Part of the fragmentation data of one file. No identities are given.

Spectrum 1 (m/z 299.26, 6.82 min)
299.26 999

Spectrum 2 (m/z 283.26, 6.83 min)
259.89 999

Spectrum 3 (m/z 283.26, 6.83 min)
259.89 999

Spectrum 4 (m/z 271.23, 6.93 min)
99.93 128
100.93 63
112.99 981
115.92 934
116.93 999
117.93 113
129.98 183
144.92 195
146.97 544
174.96 260
180.97 86
242.94 65
248.96 134
271.23 60

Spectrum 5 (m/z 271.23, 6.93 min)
59.01 706
271.23 999

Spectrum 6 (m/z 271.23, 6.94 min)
59.01 619
271.23 999

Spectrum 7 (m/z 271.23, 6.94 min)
59.01 655
271.23 999

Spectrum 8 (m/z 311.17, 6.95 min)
311.17 999

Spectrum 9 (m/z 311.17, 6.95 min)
174.96 217
311.17 999

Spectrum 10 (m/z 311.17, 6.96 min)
174.96 91
311.17 999

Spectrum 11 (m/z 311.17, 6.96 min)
174.96 240
311.17 999

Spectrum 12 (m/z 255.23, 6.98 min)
219.21 999

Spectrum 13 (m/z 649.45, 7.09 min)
649.45 999

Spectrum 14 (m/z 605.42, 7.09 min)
605.42 999

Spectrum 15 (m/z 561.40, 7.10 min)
561.40 999

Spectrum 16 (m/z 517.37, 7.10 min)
517.37 999

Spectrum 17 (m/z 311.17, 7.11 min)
174.96 68
216.01 17
311.17 999

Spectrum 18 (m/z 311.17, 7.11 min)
309.17 110
311.17 999

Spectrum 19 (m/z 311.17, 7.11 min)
174.96 64
311.17 999

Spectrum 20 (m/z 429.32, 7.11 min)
429.32 999

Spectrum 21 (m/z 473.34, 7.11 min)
473.34 999

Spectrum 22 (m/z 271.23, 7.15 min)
225.22 299
271.23 999

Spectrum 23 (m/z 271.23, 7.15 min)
225.22 265
271.23 999

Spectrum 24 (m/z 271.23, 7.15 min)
271.23 999

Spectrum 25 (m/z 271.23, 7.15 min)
225.22 310
271.23 999

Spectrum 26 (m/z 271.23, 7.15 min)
225.22 267
271.23 999

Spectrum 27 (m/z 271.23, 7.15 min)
225.22 306
271.23 999

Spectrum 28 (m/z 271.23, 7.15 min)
225.22 280
271.23 999

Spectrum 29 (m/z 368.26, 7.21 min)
69.07 89
81.07 126
150.06 92
162.05 103
176.07 50
178.09 147
190.09 151
218.12 70
232.13 99
368.26 999
368.42 46

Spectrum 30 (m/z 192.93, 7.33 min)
90.93 999
192.99 513
